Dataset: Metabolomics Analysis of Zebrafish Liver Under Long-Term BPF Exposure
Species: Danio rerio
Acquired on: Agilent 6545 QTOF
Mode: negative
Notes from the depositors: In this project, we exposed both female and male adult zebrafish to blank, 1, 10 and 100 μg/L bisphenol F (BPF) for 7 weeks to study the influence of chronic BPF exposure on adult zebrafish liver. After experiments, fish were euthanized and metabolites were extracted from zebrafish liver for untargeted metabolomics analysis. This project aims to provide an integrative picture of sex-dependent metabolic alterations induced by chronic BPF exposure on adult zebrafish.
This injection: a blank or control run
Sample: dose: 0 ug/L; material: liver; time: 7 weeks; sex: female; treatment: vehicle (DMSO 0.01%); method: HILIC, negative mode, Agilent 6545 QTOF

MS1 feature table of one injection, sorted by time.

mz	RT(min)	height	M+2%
874.613	1.08	2.6e2	-
965.999	1.12	2.4e2	-
89.025	1.17	2.5e2	-
543.299	1.18	3.2e2	-
545.275	1.22	4.1e2	-
310.110	1.22	4.0e2	-
93.035	1.23	3.6e2	-
616.274	1.25	3.0e2	-
173.047	1.30	3.5e2	-
85.030	1.30	3.5e2	-
143.036	1.32	3.5e2	-
229.073	1.33	3.5e2	-
174.957	1.35	4.1e2	-
173.959	1.37	4.0e2	-
346.871	1.38	3.2e2	-
139.009	1.40	2.6e2	-
232.925	1.42	3.4e2	-
107.935	1.47	3.4e2	-
196.867	1.50	3.8e2	-
214.833	1.52	3.7e2	-
194.869	1.53	4.2e2	-
210.932	1.55	2.3e2	-
108.998	1.58	3.3e2	-
284.268	1.62	4.0e2	-
139.008	1.63	4.0e2	-
74.992	1.63	3.5e2	-
326.188	1.63	2.9e2	-
89.026	1.66	3.0e2	-
171.012	1.68	4.2e2	-
850.557	1.68	4.1e2	-
885.545	1.68	3.5e2	-
276.931	1.70	3.8e2	-
890.552	1.70	3.3e2	-
834.526	1.71	4.2e2	-
846.582	1.71	3.8e2	-
893.570	1.71	3.7e2	-
848.598	1.71	3.1e2	-
149.995	1.75	4.0e2	-
763.557	1.80	3.5e2	-
965.996	1.83	3.5e2	-
381.202	1.83	3.4e2	-
93.020	1.90	3.0e2	-
89.026	1.91	4.1e2	-
467.265	1.93	3.9e2	-
341.085	1.93	3.6e2	-
396.865	2.00	2.4e2	-
411.090	2.05	3.1e2	-
84.952	2.05	2.6e2	-
499.149	2.06	3.2e2	-
474.842	2.11	3.2e2	-
486.023	2.11	2.9e2	-
236.061	2.16	4.1e2	-
143.036	2.16	3.8e2	-
338.899	2.16	3.1e2	-
129.094	2.18	2.9e2	-
89.026	2.21	2.7e2	-
239.141	2.21	2.6e2	-
265.148	2.23	3.1e2	-
228.082	2.25	3.9e2	-
232.549	2.25	3.6e2	-
227.130	2.25	3.0e2	-
84.952	2.26	3.3e2	-
149.996	2.26	3.3e2	-
224.061	2.28	3.5e2	-
238.077	2.30	4.0e2	-
270.045	2.30	3.9e2	-
201.125	2.30	3.5e2	-
256.087	2.30	2.4e2	-
485.134	2.34	4.0e2	-
965.999	2.39	2.8e2	-
173.959	2.43	3.9e2	-
174.956	2.43	2.9e2	-
208.029	2.48	3.8e2	-
210.933	2.48	3.5e2	-
135.946	2.48	2.8e2	-
225.044	2.48	2.8e2	-
105.971	2.49	3.3e2	-
343.064	2.51	3.2e2	-
231.135	2.53	3.4e2	-
93.021	2.53	2.7e2	-
338.899	2.54	3.7e2	-
350.165	2.56	3.7e2	-
143.036	2.56	2.5e2	-
191.083	2.61	4.2e2	-
310.903	2.61	3.2e2	-
188.094	2.63	3.6e2	-
965.999	2.69	2.6e2	-
236.006	2.73	3.5e2	-
93.020	2.73	2.8e2	-
105.971	2.91	2.7e2	-
173.047	2.91	2.6e2	-
485.134	2.93	3.9e2	-
221.068	2.93	3.9e2	-
71.015	2.93	3.5e2	-
320.093	2.97	2.9e2	-
339.984	2.99	4.2e2	-
189.005	2.99	2.7e2	-
182.990	3.02	3.2e2	-
343.064	3.02	2.5e2	-
85.030	3.06	3.0e2	-
414.876	3.12	4.0e2	-
474.842	3.14	3.8e2	-
284.269	3.14	3.5e2	-
105.970	3.14	3.5e2	-
425.013	3.21	3.8e2	-
243.063	3.22	3.5e2	-
369.993	3.24	3.3e2	-
105.937	3.32	4.0e2	-
396.865	3.32	3.5e2	-
105.971	3.32	2.8e2	-
326.074	3.32	2.7e2	-
173.959	3.34	3.8e2	-
338.899	3.36	3.2e2	-
272.883	3.37	3.7e2	-
125.900	3.37	2.9e2	-
221.067	3.39	3.7e2	-
393.070	3.41	3.9e2	-
485.134	3.41	3.3e2	-
173.047	3.41	2.7e2	-
238.109	3.42	3.4e2	-
392.120	3.47	4.3e2	-
215.056	3.47	3.0e2	-
965.999	3.47	2.7e2	-
90.029	3.49	3.8e2	-
322.078	3.49	3.5e2	-
314.093	3.49	2.7e2	-
140.987	3.56	3.1e2	-
474.842	3.59	3.6e2	-
358.992	3.64	3.3e2	-
159.031	3.65	3.5e2	-
351.057	3.69	3.6e2	-
284.268	3.70	2.7e2	-
125.900	3.72	3.2e2	-
105.937	3.74	3.8e2	-
361.045	3.74	2.7e2	-
184.062	3.75	4.1e2	-
352.089	3.77	4.0e2	-
503.195	3.77	3.1e2	-
383.047	3.82	3.3e2	-
546.936	3.84	2.9e2	-
71.015	3.85	3.8e2	-
215.057	3.85	3.6e2	-
429.151	3.89	3.8e2	-
461.094	3.90	4.3e2	-
338.089	3.92	3.4e2	-
87.009	3.95	2.6e2	-
203.105	4.00	2.9e2	-
125.900	4.02	3.3e2	-
100.987	4.02	2.9e2	-
212.061	4.04	3.3e2	-
140.073	4.10	3.0e2	-
254.016	4.15	3.2e2	-
188.094	4.19	3.6e2	-
184.062	4.22	3.0e2	-
154.948	4.25	2.9e2	-
215.056	4.27	2.5e2	-
135.972	4.32	2.7e2	-
318.022	4.33	2.9e2	-
293.176	4.37	3.0e2	-
513.666	4.40	3.5e2	-
514.672	4.40	3.4e2	-
524.657	4.40	3.3e2	-
501.666	4.42	3.8e2	-
306.943	4.47	3.0e2	-
87.045	4.47	2.9e2	-
184.062	4.47	2.6e2	-
324.953	4.58	3.5e2	-
236.060	4.58	3.3e2	-
346.082	4.60	4.1e2	-
302.002	4.60	3.9e2	-
203.021	4.63	3.5e2	-
143.109	4.67	3.9e2	-
229.072	4.68	3.7e2	-
140.073	4.68	3.6e2	-
173.959	4.70	3.1e2	-
101.062	4.73	2.8e2	-
300.010	4.75	3.6e2	-
302.007	4.75	3.5e2	-
293.177	4.75	3.1e2	-
174.908	4.78	2.7e2	-
304.680	4.80	3.7e2	-
169.850	4.80	3.3e2	-
169.099	4.85	3.5e2	-
158.047	4.86	3.8e2	-
310.903	4.88	4.2e2	-
174.956	4.88	3.6e2	-
258.921	4.88	3.5e2	-
229.073	4.88	3.5e2	-
157.052	4.88	2.7e2	-
326.961	4.90	3.8e2	-
137.988	4.90	3.6e2	-
128.037	4.90	2.9e2	-
100.987	4.90	2.7e2	-
131.047	4.91	4.3e2	-
236.060	4.91	4.2e2	-
601.294	4.91	4.2e2	-
311.168	4.91	3.8e2	-
187.073	4.91	3.7e2	-
325.184	4.91	3.2e2	-
293.177	4.91	3.0e2	-
